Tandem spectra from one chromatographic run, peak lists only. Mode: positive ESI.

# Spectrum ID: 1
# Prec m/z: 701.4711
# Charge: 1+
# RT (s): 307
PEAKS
86.0971,0.35; 100.1127,1.00; 101.1160,0.11; 196.1333,0.25
200.1651,0.15; 210.1493,0.24; 214.1441,0.11; 228.1596,0.33
229.1631,0.12; 640.4172,0.21; 666.4358,0.08; 683.4653,0.08
684.4441,0.15; 701.4809,0.38

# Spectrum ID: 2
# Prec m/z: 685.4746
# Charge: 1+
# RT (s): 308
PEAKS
65.8826,0.05; 84.0815,0.04; 86.0971,1.00; 100.1128,0.15
186.1489,0.12; 196.1335,0.66; 210.1494,0.11; 214.1438,0.37
228.1605,0.04; 314.1962,0.09; 427.2828,0.04; 527.3320,0.07
640.4149,0.04; 685.4755,0.94

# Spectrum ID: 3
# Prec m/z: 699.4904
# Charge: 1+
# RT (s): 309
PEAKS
86.0972,0.75; 100.1127,0.45; 186.1492,0.11; 196.1336,0.45
200.1652,0.05; 210.1493,0.18; 214.1441,0.22; 228.1599,0.11
314.1962,0.04; 328.2132,0.04; 441.2970,0.04; 541.3474,0.04
654.4355,0.03; 699.4915,1.00

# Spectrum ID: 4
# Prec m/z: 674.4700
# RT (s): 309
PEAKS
86.0972,1.00; 87.1005,0.26; 100.1128,0.42; 101.1161,0.18
186.1488,0.08; 196.1335,0.37; 197.1371,0.28; 198.1394,0.14
210.1495,0.15; 211.1527,0.16; 214.1442,0.14; 215.1477,0.11
657.4421,0.78; 674.4641,0.51

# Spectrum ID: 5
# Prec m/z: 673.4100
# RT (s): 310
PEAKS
86.0972,1.00; 87.1004,0.22; 100.1127,0.51; 101.1160,0.14
186.1490,0.09; 196.1335,0.38; 197.1370,0.24; 198.1394,0.06
210.1491,0.17; 211.1524,0.11; 214.1441,0.17; 215.1475,0.12
228.1603,0.08; 656.4393,0.56

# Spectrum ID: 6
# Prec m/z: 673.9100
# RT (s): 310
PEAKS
86.0972,1.00; 87.1004,0.23; 100.1127,0.49; 101.1159,0.15
186.1491,0.08; 196.1336,0.39; 197.1371,0.21; 210.1492,0.19
211.1525,0.12; 214.1441,0.18; 215.1476,0.11; 229.1628,0.07
656.4395,0.66; 673.9081,0.18

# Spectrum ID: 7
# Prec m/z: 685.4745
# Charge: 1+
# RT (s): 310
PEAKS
86.0971,1.00; 100.1126,0.40; 166.0869,0.03; 186.1490,0.13
196.1334,0.50; 200.1642,0.04; 210.1490,0.21; 214.1439,0.30
228.1594,0.10; 314.1967,0.08; 427.2816,0.04; 527.3337,0.03
654.4327,0.03; 685.4756,0.80

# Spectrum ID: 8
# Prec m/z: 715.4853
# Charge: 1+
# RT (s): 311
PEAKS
86.0971,1.00; 100.1126,0.52; 186.1490,0.13; 196.1335,0.49
200.1647,0.07; 210.1491,0.35; 214.1438,0.33; 228.1599,0.15
314.1972,0.07; 441.2958,0.05; 541.3490,0.04; 654.4332,0.83
672.4448,0.07; 715.4944,0.05

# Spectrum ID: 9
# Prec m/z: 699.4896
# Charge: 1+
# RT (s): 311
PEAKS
55.0551,0.03; 86.0972,1.00; 100.1127,0.51; 166.0861,0.05
186.1491,0.09; 196.1336,0.36; 200.1650,0.04; 210.1492,0.20
214.1442,0.21; 228.1598,0.11; 314.1967,0.07; 441.2977,0.03
654.4282,0.03; 699.4914,0.94

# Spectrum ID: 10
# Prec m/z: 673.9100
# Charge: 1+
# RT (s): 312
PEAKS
86.0971,1.00; 87.1003,0.23; 100.1126,0.46; 101.1159,0.14
186.1490,0.07; 196.1334,0.32; 197.1368,0.21; 210.1489,0.19
211.1524,0.12; 214.1438,0.16; 215.1472,0.10; 228.1590,0.07
656.4390,0.72; 673.9068,0.13

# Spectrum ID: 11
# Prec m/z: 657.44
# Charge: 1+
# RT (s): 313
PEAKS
86.0972,1.00; 87.1005,0.21; 100.1127,0.32; 101.1160,0.12
186.1492,0.10; 196.1337,0.39; 197.1371,0.17; 198.1392,0.09
210.1491,0.13; 211.1526,0.10; 214.1443,0.22; 215.1477,0.09
640.4167,0.16; 657.4424,0.95

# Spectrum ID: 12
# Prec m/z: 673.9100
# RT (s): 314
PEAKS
86.0971,1.00; 87.1003,0.22; 100.1126,0.46; 101.1159,0.13
186.1485,0.07; 196.1333,0.27; 197.1368,0.18; 210.1489,0.16
211.1521,0.11; 214.1438,0.12; 215.1474,0.12; 228.1597,0.06
656.4384,0.56; 673.9081,0.16

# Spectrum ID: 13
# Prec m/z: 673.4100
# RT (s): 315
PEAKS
86.0972,1.00; 87.1004,0.19; 100.1127,0.44; 101.1159,0.12
186.1490,0.07; 196.1336,0.28; 197.1370,0.17; 198.1392,0.05
210.1493,0.17; 211.1525,0.11; 214.1439,0.17; 215.1472,0.10
228.1601,0.07; 656.4398,0.65

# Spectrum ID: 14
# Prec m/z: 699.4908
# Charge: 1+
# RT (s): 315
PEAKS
86.0971,0.71; 100.1126,0.38; 186.1491,0.10; 196.1335,0.43
200.1649,0.05; 210.1490,0.28; 214.1440,0.26; 228.1597,0.12
314.1965,0.08; 328.2104,0.04; 441.2956,0.04; 541.3498,0.03
654.4338,0.04; 699.4909,1.00

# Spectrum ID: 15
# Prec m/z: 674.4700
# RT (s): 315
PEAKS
86.0972,1.00; 87.1004,0.25; 100.1126,0.45; 101.1159,0.15
196.1334,0.31; 197.1368,0.21; 198.1394,0.08; 210.1489,0.14
211.1523,0.13; 214.1440,0.11; 215.1472,0.07; 216.1497,0.06
657.4417,0.58; 674.4633,0.38

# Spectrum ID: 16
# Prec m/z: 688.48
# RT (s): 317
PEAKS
86.0972,0.57; 87.1003,0.14; 100.1127,1.00; 101.1159,0.37
196.1334,0.24; 197.1369,0.18; 210.1491,0.39; 211.1525,0.32
212.1553,0.16; 215.1476,0.09; 228.1599,0.15; 229.1631,0.16
671.4578,0.78; 688.4787,0.49

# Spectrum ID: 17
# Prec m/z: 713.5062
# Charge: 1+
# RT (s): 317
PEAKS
86.0972,0.38; 100.1127,0.77; 126.0554,0.04; 186.1493,0.04
196.1336,0.21; 200.1649,0.08; 210.1492,0.44; 214.1440,0.11
228.1599,0.21; 314.1967,0.03; 328.2122,0.07; 441.2968,0.03
668.4500,0.04; 713.5071,1.00

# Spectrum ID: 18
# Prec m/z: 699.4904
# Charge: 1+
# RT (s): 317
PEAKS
66.0086,0.04; 86.0972,0.91; 100.1128,0.57; 166.0870,0.05
186.1493,0.11; 196.1337,0.47; 200.1649,0.07; 210.1492,0.34
214.1440,0.26; 228.1599,0.17; 314.1971,0.09; 328.2112,0.05
541.3458,0.04; 699.4917,1.00

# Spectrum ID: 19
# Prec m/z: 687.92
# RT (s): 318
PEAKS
86.0972,0.49; 87.1004,0.11; 100.1127,1.00; 101.1160,0.26
196.1336,0.19; 197.1364,0.11; 200.1651,0.08; 210.1491,0.34
211.1525,0.23; 214.1441,0.08; 228.1597,0.15; 229.1632,0.10
670.4548,0.67; 687.9246,0.15

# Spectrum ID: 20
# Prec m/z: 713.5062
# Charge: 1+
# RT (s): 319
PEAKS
86.0973,0.34; 100.1128,0.75; 186.1492,0.06; 196.1338,0.27
200.1650,0.11; 210.1494,0.64; 214.1443,0.15; 228.1600,0.28
314.1961,0.05; 328.2124,0.08; 441.2968,0.06; 541.3470,0.06
668.4519,0.04; 713.5076,1.00

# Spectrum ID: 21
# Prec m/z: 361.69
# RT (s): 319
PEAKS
55.0551,0.03; 69.0706,0.02; 83.0500,0.08; 86.0973,0.19
100.1128,0.36; 154.0317,0.02; 168.1385,0.03; 172.0417,0.01
182.1540,0.06; 186.0214,0.02; 196.1330,0.01; 210.1495,0.05
359.1270,0.01; 361.6882,1.00

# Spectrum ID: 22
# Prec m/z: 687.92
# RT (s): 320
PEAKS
86.0971,0.55; 87.1003,0.11; 100.1126,0.99; 101.1158,0.25
196.1333,0.22; 197.1367,0.12; 210.1488,0.40; 211.1527,0.27
212.1551,0.09; 214.1435,0.11; 228.1599,0.16; 229.1627,0.11
670.4543,1.00; 687.9233,0.25

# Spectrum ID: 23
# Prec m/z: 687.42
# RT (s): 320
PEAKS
86.0971,0.57; 87.1003,0.11; 100.1126,1.00; 101.1159,0.29
196.1334,0.21; 197.1369,0.11; 200.1651,0.08; 210.1491,0.41
211.1525,0.29; 212.1550,0.08; 214.1441,0.08; 228.1594,0.16
229.1628,0.14; 670.4548,0.63

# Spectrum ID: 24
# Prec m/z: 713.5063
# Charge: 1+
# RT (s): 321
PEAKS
86.0971,0.42; 100.1126,0.86; 186.1485,0.07; 196.1334,0.28
200.1647,0.12; 210.1489,0.56; 214.1440,0.14; 228.1595,0.30
314.1954,0.04; 328.2115,0.07; 441.2960,0.06; 541.3462,0.05
668.4487,0.05; 713.5063,1.00

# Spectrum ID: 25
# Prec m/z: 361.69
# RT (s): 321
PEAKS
55.0551,0.02; 69.0707,0.03; 83.0499,0.08; 86.0971,0.21
98.0969,0.02; 100.1126,0.40; 113.9639,0.02; 158.0262,0.03
168.1385,0.02; 172.0423,0.02; 182.1542,0.05; 196.1333,0.04
210.1496,0.06; 361.6877,1.00

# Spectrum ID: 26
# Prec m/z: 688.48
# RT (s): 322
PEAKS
86.0971,0.54; 87.1003,0.17; 100.1126,1.00; 101.1159,0.37
196.1335,0.19; 197.1367,0.13; 210.1489,0.37; 211.1524,0.35
212.1550,0.19; 228.1596,0.17; 229.1630,0.16; 230.1654,0.09
671.4568,0.91; 688.4777,0.52

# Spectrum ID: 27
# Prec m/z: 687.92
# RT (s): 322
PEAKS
86.0973,0.50; 87.1004,0.10; 100.1128,1.00; 101.1161,0.26
196.1338,0.25; 197.1376,0.16; 200.1649,0.11; 210.1493,0.53
211.1528,0.37; 212.1548,0.13; 228.1602,0.22; 229.1634,0.16
670.4556,0.82; 687.9242,0.23

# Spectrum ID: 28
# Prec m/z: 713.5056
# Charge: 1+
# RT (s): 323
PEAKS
86.0972,0.53; 100.1127,1.00; 166.0869,0.04; 186.1492,0.05
196.1335,0.24; 200.1650,0.10; 210.1492,0.54; 214.1438,0.13
228.1598,0.25; 314.1978,0.04; 328.2120,0.08; 441.2941,0.04
668.4497,0.04; 713.5067,0.91

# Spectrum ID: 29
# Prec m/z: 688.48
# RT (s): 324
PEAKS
86.0972,0.53; 87.1003,0.14; 100.1127,1.00; 101.1160,0.34
196.1334,0.16; 197.1370,0.11; 200.1651,0.07; 210.1493,0.31
211.1527,0.25; 212.1552,0.15; 228.1599,0.12; 229.1634,0.11
671.4578,0.70; 688.4804,0.34

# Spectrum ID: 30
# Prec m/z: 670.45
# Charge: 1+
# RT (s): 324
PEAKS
86.0971,0.47; 87.1004,0.11; 100.1126,0.87; 101.1159,0.27
196.1332,0.16; 197.1370,0.11; 200.1648,0.11; 210.1490,0.37
211.1523,0.28; 212.1545,0.08; 214.1441,0.08; 228.1597,0.16
229.1629,0.14; 670.4540,1.00

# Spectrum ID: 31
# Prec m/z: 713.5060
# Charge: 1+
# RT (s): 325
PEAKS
86.0971,0.44; 100.1127,0.77; 166.0861,0.03; 186.1488,0.05
196.1335,0.18; 200.1647,0.10; 210.1490,0.49; 214.1439,0.11
228.1596,0.24; 314.1950,0.03; 328.2123,0.06; 441.2950,0.03
668.4517,0.04; 713.5065,1.00

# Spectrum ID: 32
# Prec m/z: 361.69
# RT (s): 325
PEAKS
58.0658,0.02; 65.9469,0.07; 65.9508,0.04; 69.0707,0.03
83.0499,0.08; 86.0972,0.14; 100.1126,0.44; 101.1160,0.04
168.1385,0.02; 182.1539,0.07; 196.1335,0.05; 210.1484,0.06
359.1253,0.02; 361.6871,1.00

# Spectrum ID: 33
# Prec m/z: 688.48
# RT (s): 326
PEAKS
86.0972,0.53; 87.1004,0.17; 100.1127,1.00; 101.1160,0.37
196.1336,0.20; 197.1372,0.15; 210.1493,0.42; 211.1526,0.39
212.1557,0.19; 214.1446,0.12; 228.1601,0.19; 229.1633,0.14
230.1653,0.11; 671.4579,0.78

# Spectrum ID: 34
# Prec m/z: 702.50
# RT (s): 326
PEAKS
65.9489,0.04; 83.0499,0.04; 100.1128,1.00; 101.1161,0.33
200.1651,0.06; 201.1689,0.04; 210.1493,0.40; 211.1526,0.28
212.1551,0.10; 228.1597,0.13; 229.1631,0.09; 230.1656,0.05
368.7042,0.05; 685.4983,0.41

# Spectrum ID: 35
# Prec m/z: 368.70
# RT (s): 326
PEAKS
55.0551,0.02; 58.0659,0.03; 69.0706,0.03; 83.0500,0.08
98.0971,0.02; 100.1127,0.54; 101.1160,0.03; 126.0916,0.03
128.1072,0.02; 154.0315,0.03; 172.0424,0.03; 182.1545,0.08
210.1499,0.07; 368.6962,1.00

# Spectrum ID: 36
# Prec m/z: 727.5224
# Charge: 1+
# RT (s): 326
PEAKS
58.0660,0.03; 65.9726,0.04; 100.1127,1.00; 126.0556,0.03
166.0873,0.03; 200.1650,0.14; 210.1492,0.90; 228.1599,0.42
328.2123,0.12; 428.2658,0.03; 455.3127,0.06; 555.3625,0.05
682.4682,0.03; 727.5229,0.93

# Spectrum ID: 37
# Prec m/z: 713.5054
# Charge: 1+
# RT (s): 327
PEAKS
69.0707,0.03; 86.0971,0.35; 100.1126,1.00; 166.0864,0.05
186.1491,0.05; 196.1334,0.19; 200.1649,0.12; 210.1491,0.56
214.1438,0.08; 228.1597,0.25; 328.2123,0.09; 441.2970,0.04
541.3535,0.03; 713.5065,0.88

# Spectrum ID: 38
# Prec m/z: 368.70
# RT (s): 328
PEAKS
55.0551,0.02; 69.0706,0.04; 83.0501,0.09; 100.1128,0.60
113.9644,0.02; 128.1077,0.02; 154.0320,0.04; 172.0420,0.03
182.1542,0.09; 186.0219,0.02; 210.1496,0.09; 353.1877,0.01
355.1337,0.01; 368.6964,1.00

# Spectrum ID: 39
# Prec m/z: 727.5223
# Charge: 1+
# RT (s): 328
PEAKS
69.0708,0.03; 98.0972,0.03; 100.1128,1.00; 166.0864,0.04
200.1649,0.12; 210.1492,0.69; 228.1599,0.32; 328.2122,0.11
428.2655,0.03; 455.3117,0.04; 555.3669,0.04; 682.4658,0.03
727.5228,0.67

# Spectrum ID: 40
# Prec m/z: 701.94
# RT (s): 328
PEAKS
100.1127,1.00; 101.1160,0.26; 166.0869,0.04; 200.1648,0.06
201.1686,0.05; 210.1492,0.36; 211.1527,0.21; 212.1555,0.07
228.1598,0.13; 229.1631,0.10; 230.1655,0.04; 328.2121,0.04
684.4713,0.50; 701.9386,0.12

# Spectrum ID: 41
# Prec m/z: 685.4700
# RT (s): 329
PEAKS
86.0972,0.19; 100.1127,1.00; 101.1160,0.24; 166.0864,0.05
196.1339,0.07; 200.1647,0.08; 210.1492,0.34; 211.1526,0.16
212.1553,0.06; 228.1597,0.13; 229.1633,0.07; 328.2130,0.04
668.4483,0.16; 685.4742,0.56

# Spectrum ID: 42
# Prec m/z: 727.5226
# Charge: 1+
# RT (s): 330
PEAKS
69.0707,0.03; 98.0972,0.03; 100.1127,1.00; 166.0866,0.04
200.1648,0.14; 210.1491,0.80; 228.1597,0.37; 328.2124,0.14
428.2659,0.04; 455.3129,0.05; 555.3636,0.06; 682.4614,0.03
727.5224,0.90

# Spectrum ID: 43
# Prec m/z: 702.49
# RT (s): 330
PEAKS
69.0707,0.04; 100.1127,1.00; 101.1159,0.32; 182.1542,0.04
200.1648,0.06; 201.1682,0.04; 210.1492,0.33; 211.1526,0.25
212.1550,0.10; 228.1598,0.11; 229.1629,0.09; 230.1656,0.05
685.4733,0.43; 702.4978,0.21

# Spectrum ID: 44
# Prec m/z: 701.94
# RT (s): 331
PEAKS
100.1127,1.00; 101.1160,0.26; 166.0862,0.04; 200.1649,0.08
201.1684,0.06; 210.1492,0.46; 211.1526,0.31; 212.1548,0.09
228.1600,0.19; 229.1632,0.16; 230.1659,0.05; 329.2148,0.05
684.4703,0.53; 701.9401,0.14

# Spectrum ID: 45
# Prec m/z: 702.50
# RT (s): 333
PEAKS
65.9783,0.05; 69.0708,0.05; 100.1126,1.00; 101.1159,0.33
200.1649,0.07; 201.1678,0.06; 210.1491,0.31; 211.1524,0.31
212.1550,0.14; 228.1595,0.13; 229.1631,0.13; 230.1655,0.09
685.4726,0.40; 702.4961,0.23

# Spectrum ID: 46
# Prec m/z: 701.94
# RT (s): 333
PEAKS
69.0707,0.04; 100.1127,1.00; 101.1159,0.25; 200.1649,0.08
201.1680,0.04; 210.1491,0.33; 211.1525,0.21; 212.1555,0.06
228.1597,0.14; 229.1634,0.10; 230.1647,0.04; 328.2139,0.03
684.4700,0.49; 701.9388,0.07

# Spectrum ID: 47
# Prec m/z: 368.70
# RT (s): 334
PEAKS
55.0552,0.01; 69.0707,0.06; 83.0499,0.09; 98.0970,0.04
100.1128,0.61; 101.1158,0.02; 126.0914,0.01; 128.1069,0.03
154.0317,0.01; 172.0419,0.03; 182.1536,0.07; 210.1497,0.06
353.1902,0.01; 368.6959,1.00

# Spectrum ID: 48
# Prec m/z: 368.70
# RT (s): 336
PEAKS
55.0552,0.02; 69.0707,0.05; 83.0499,0.06; 100.1127,0.55
101.1164,0.02; 154.0317,0.02; 172.0419,0.01; 182.1540,0.09
186.0217,0.01; 210.1492,0.08; 355.1313,0.01; 368.6959,1.00

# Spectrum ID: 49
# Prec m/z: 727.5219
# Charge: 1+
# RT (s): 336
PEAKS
69.0707,0.03; 98.0968,0.03; 100.1126,1.00; 166.0863,0.04
200.1647,0.14; 210.1490,0.79; 228.1596,0.37; 328.2123,0.13
428.2664,0.04; 455.3120,0.06; 555.3671,0.06; 682.4675,0.03
727.5220,0.84

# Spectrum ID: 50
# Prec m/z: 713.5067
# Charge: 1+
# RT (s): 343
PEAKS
86.0971,0.15; 100.1126,1.00; 166.0865,0.06; 196.1334,0.09
200.1649,0.11; 210.1490,0.48; 214.1442,0.04; 224.1645,0.13
228.1596,0.24; 242.1751,0.05; 328.2126,0.06; 342.2289,0.05
696.4800,0.25; 713.5067,0.60

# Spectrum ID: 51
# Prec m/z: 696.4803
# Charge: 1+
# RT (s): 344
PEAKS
69.0708,0.06; 100.1126,1.00; 166.0864,0.08; 200.1646,0.09
210.1490,0.38; 214.1811,0.05; 224.1645,0.18; 228.1598,0.20
242.1749,0.08; 328.2117,0.06; 342.2266,0.08; 696.4800,0.62

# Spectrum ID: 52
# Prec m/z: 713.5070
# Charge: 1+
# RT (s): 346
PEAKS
69.0708,0.03; 86.0971,0.21; 100.1126,1.00; 166.0863,0.05
196.1332,0.09; 200.1649,0.09; 210.1491,0.47; 214.1442,0.06
224.1644,0.11; 228.1596,0.23; 242.1754,0.05; 328.2110,0.07
696.4797,0.23; 713.5065,0.61

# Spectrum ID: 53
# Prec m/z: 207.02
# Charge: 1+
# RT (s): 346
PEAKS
55.0187,0.12; 74.9384,0.02; 84.9463,0.02; 115.0214,0.02
115.9645,1.00; 116.9723,0.24; 129.9797,0.04; 133.9748,0.51
143.0163,0.19; 156.9908,0.07; 165.9910,0.10; 175.0429,0.02
184.0014,0.28

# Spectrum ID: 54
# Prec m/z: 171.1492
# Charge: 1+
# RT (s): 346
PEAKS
55.0551,0.09; 69.0707,0.02; 72.0452,0.52; 83.0863,0.10
89.0716,0.59; 94.0612,0.02; 107.0859,0.01; 171.1493,1.00

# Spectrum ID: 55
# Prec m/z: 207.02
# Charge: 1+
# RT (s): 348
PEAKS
55.0187,0.15; 84.9461,0.02; 102.9569,0.02; 115.0212,0.04
115.9645,1.00; 116.9722,0.31; 129.9798,0.02; 133.9749,0.49
143.0163,0.19; 156.9908,0.09; 165.9905,0.10; 175.0431,0.02
184.0017,0.29

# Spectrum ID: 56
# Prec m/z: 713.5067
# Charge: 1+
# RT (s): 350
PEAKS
69.0707,0.02; 86.0971,0.36; 100.1126,1.00; 166.0867,0.04
196.1335,0.13; 200.1650,0.11; 210.1488,0.44; 212.1643,0.07
213.1674,0.02; 214.1441,0.08; 228.1592,0.24; 328.2126,0.02
696.4802,0.09; 713.5065,0.67

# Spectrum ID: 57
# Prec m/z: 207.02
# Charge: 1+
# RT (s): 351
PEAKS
55.0187,0.15; 84.9463,0.02; 115.9644,1.00; 116.9722,0.25
129.9801,0.04; 133.9748,0.41; 143.0162,0.17; 156.9902,0.08
165.9910,0.11; 184.0017,0.23

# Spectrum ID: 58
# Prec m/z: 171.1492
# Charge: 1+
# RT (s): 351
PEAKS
55.0552,0.09; 72.0452,0.53; 83.0863,0.14; 89.0716,0.62
93.0581,0.01; 94.0610,0.03; 171.1493,1.00

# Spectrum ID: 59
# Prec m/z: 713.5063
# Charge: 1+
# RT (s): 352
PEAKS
69.0705,0.06; 86.0971,0.45; 100.1126,1.00; 166.0863,0.03
186.1491,0.07; 196.1331,0.29; 200.1647,0.12; 210.1489,0.62
212.1649,0.03; 214.1443,0.13; 228.1595,0.35; 328.2119,0.07
441.2968,0.04; 713.5063,0.94

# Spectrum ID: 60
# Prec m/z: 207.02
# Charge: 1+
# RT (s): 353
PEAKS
55.0188,0.18; 84.9464,0.02; 115.0217,0.02; 115.9644,1.00
116.9722,0.27; 129.9800,0.04; 133.9748,0.41; 143.0161,0.19
156.9909,0.06; 165.9909,0.11; 184.0017,0.28

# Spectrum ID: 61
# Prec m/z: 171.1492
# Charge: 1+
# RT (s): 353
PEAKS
55.0551,0.09; 69.0706,0.03; 72.0451,0.50; 83.0863,0.13
89.0716,0.55; 93.0580,0.02; 94.0613,0.01; 171.1492,1.00

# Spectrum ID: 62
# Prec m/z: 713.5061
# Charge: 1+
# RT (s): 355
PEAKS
86.0971,0.38; 100.1126,0.74; 166.0868,0.03; 186.1494,0.06
196.1333,0.27; 200.1654,0.07; 210.1490,0.56; 214.1454,0.10
228.1597,0.28; 328.2126,0.05; 441.2991,0.03; 541.3499,0.06
668.4471,0.03; 713.5057,1.00

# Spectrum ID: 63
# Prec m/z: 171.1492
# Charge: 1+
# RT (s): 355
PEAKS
55.0552,0.07; 66.9257,0.03; 69.0706,0.02; 72.0452,0.56
83.0863,0.15; 89.0716,0.56; 92.0500,0.02; 93.0578,0.03
94.0612,0.01; 171.1492,1.00

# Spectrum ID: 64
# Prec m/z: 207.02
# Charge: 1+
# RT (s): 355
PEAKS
55.0187,0.14; 98.9620,0.02; 115.9644,1.00; 116.9722,0.27
129.9801,0.07; 133.9748,0.49; 143.0163,0.20; 156.9913,0.06
165.9911,0.09; 184.0017,0.31

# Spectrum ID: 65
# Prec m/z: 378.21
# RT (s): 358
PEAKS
70.9586,0.05; 72.9380,0.06; 90.9483,0.08; 130.9789,0.02
165.0003,0.04; 333.1515,0.05; 335.1667,0.29; 337.1825,0.78
353.1780,0.05; 355.1931,1.00; 369.2082,0.08; 378.2089,0.10

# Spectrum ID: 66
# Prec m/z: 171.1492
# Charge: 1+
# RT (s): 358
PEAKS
55.0551,0.10; 66.9264,0.01; 69.0706,0.03; 72.0452,0.52
83.0863,0.14; 89.0715,0.56; 93.0580,0.01; 94.0611,0.02
171.1493,1.00

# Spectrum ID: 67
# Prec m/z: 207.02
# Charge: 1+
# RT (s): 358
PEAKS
55.0187,0.13; 115.0216,0.02; 115.9644,1.00; 116.9722,0.26
129.9796,0.02; 133.9748,0.47; 143.0161,0.18; 156.9906,0.08
165.9910,0.08; 184.0015,0.29

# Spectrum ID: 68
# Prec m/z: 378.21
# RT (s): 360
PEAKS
67.0551,0.02; 70.9586,0.03; 72.9380,0.07; 90.9483,0.09
128.9639,0.02; 151.0201,0.02; 333.1512,0.03; 335.1671,0.29
337.1825,0.80; 353.1777,0.02; 355.1933,1.00; 369.2095,0.07
378.2083,0.14

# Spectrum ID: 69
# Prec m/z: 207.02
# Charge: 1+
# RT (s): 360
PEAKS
55.0187,0.15; 102.9566,0.04; 115.9644,1.00; 116.9723,0.28
129.9797,0.02; 133.9747,0.45; 143.0163,0.18; 156.9907,0.09
165.9913,0.11; 184.0016,0.28

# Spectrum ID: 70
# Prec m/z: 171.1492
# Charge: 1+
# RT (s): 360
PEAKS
55.0551,0.10; 69.0705,0.03; 72.0451,0.60; 83.0862,0.15
89.0715,0.58; 93.0580,0.03; 94.0612,0.04; 171.1492,1.00

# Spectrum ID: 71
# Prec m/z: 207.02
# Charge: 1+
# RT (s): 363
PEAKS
55.0187,0.14; 102.9567,0.02; 115.9644,1.00; 116.9722,0.25
129.9799,0.04; 133.9749,0.39; 143.0162,0.18; 156.9909,0.07
165.9912,0.09; 184.0018,0.27; 198.0179,0.02

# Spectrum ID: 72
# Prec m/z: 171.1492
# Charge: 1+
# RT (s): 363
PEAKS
55.0551,0.09; 72.0451,0.56; 83.0862,0.14; 89.0716,0.62
92.0501,0.02; 94.0615,0.02; 171.1492,1.00

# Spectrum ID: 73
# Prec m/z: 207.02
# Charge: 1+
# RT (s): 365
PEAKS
55.0187,0.16; 74.9383,0.02; 115.9645,1.00; 116.9722,0.26
129.9802,0.06; 133.9748,0.45; 143.0163,0.16; 156.9907,0.04
165.9910,0.10; 184.0016,0.25

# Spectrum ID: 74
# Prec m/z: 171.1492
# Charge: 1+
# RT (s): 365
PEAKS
55.0551,0.10; 69.0705,0.01; 72.0452,0.59; 83.0862,0.14
89.0716,0.60; 92.0502,0.01; 93.0581,0.01; 94.0611,0.03
171.1493,1.00

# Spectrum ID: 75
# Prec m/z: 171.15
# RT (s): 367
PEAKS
55.0551,0.11; 69.0706,0.03; 72.0452,0.59; 83.0862,0.15
89.0716,0.62; 93.0580,0.01; 94.0612,0.02; 171.1493,1.00

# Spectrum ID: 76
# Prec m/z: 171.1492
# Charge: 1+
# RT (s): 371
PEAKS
55.0551,0.10; 66.9259,0.03; 69.0705,0.01; 72.0452,0.53
83.0863,0.14; 89.0716,0.55; 93.0580,0.03; 94.0612,0.01
171.1492,1.00

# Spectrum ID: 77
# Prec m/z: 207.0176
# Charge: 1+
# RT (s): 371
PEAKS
55.0187,0.15; 74.9383,0.02; 115.9644,1.00; 116.9721,0.29
129.9797,0.03; 133.9747,0.42; 143.0163,0.18; 156.9905,0.05
165.9911,0.10; 184.0015,0.27; 207.0178,0.02

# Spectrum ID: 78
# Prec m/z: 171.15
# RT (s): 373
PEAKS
55.0551,0.10; 69.0705,0.01; 72.0451,0.56; 83.0863,0.16
89.0715,0.57; 93.0580,0.03; 94.0611,0.02; 147.9450,0.01
171.1493,1.00

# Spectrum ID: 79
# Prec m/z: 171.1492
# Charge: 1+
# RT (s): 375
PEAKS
55.0552,0.09; 66.9252,0.03; 72.0451,0.57; 83.0862,0.11
89.0715,0.56; 92.0500,0.02; 93.0580,0.02; 94.0612,0.03
171.1492,1.00

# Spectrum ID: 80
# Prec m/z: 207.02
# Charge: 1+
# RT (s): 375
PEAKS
55.0187,0.15; 66.9461,0.05; 84.9463,0.02; 115.9644,1.00
116.9722,0.30; 129.9798,0.02; 133.9747,0.52; 143.0162,0.16
156.9909,0.07; 165.9911,0.09; 184.0016,0.27

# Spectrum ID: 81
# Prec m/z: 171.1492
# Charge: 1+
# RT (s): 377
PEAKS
55.0551,0.10; 69.0705,0.02; 72.0452,0.58; 83.0862,0.15
89.0715,0.58; 93.0529,0.01; 93.0580,0.01; 94.0611,0.03
171.1492,1.00

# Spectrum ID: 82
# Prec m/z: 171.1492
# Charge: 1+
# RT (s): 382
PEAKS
55.0551,0.11; 69.0704,0.02; 72.0452,0.63; 83.0862,0.15
89.0716,0.63; 93.0580,0.02; 94.0612,0.03; 171.1492,1.00

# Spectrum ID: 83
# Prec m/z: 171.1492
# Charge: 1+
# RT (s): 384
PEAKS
55.0550,0.09; 69.0705,0.03; 72.0451,0.54; 83.0862,0.13
89.0715,0.59; 93.0578,0.03; 94.0614,0.02; 171.1492,1.00

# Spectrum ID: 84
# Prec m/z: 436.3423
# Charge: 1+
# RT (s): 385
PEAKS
58.9681,0.06; 71.0862,0.24; 72.0838,0.08; 112.9187,0.06
149.0236,1.00; 167.0343,0.10; 282.0190,0.06; 391.2837,0.42
434.4032,0.06

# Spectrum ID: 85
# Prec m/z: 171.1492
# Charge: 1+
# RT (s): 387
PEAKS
55.0552,0.09; 72.0452,0.62; 83.0862,0.16; 88.9085,0.01
89.0716,0.64; 93.0582,0.03; 94.0611,0.04; 171.1492,1.00

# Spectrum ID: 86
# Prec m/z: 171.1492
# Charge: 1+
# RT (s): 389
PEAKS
55.0552,0.08; 69.0706,0.03; 72.0452,0.56; 83.0863,0.13
89.0716,0.57; 93.0577,0.04; 94.0611,0.03; 171.1492,1.00

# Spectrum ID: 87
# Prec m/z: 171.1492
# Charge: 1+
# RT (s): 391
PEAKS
55.0551,0.10; 69.0705,0.03; 72.0451,0.53; 83.0862,0.17
89.0715,0.58; 93.0580,0.03; 94.0611,0.04; 171.1492,1.00

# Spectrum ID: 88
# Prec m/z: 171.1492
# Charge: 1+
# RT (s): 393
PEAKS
55.0552,0.09; 69.0706,0.01; 72.0452,0.54; 83.0862,0.13
89.0715,0.60; 92.0501,0.02; 93.0529,0.01; 93.0579,0.03
94.0612,0.03; 171.1492,1.00

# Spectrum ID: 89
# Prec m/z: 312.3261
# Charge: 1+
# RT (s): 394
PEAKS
57.0707,1.00; 71.0862,0.93; 85.1017,0.60; 151.1823,0.05
312.3271,0.61

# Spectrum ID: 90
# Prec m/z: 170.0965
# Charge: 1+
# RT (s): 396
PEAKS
55.9352,0.01; 65.0393,0.01; 92.0500,0.13; 93.0579,0.18
128.9509,0.03; 146.9615,0.03; 153.0699,0.01; 170.0965,1.00

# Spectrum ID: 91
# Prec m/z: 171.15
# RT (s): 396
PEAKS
55.0551,0.09; 72.0451,0.56; 83.0862,0.15; 89.0715,0.62
92.0500,0.03; 93.0531,0.03; 93.0581,0.04; 94.0612,0.04
171.1492,1.00

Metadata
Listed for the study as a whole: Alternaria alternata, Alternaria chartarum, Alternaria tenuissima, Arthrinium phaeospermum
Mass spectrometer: Q Exactive Plus
Preparation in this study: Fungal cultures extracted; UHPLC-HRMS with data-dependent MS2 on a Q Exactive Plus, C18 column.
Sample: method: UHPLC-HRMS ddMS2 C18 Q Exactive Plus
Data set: environmental fungi dataset 01
Repository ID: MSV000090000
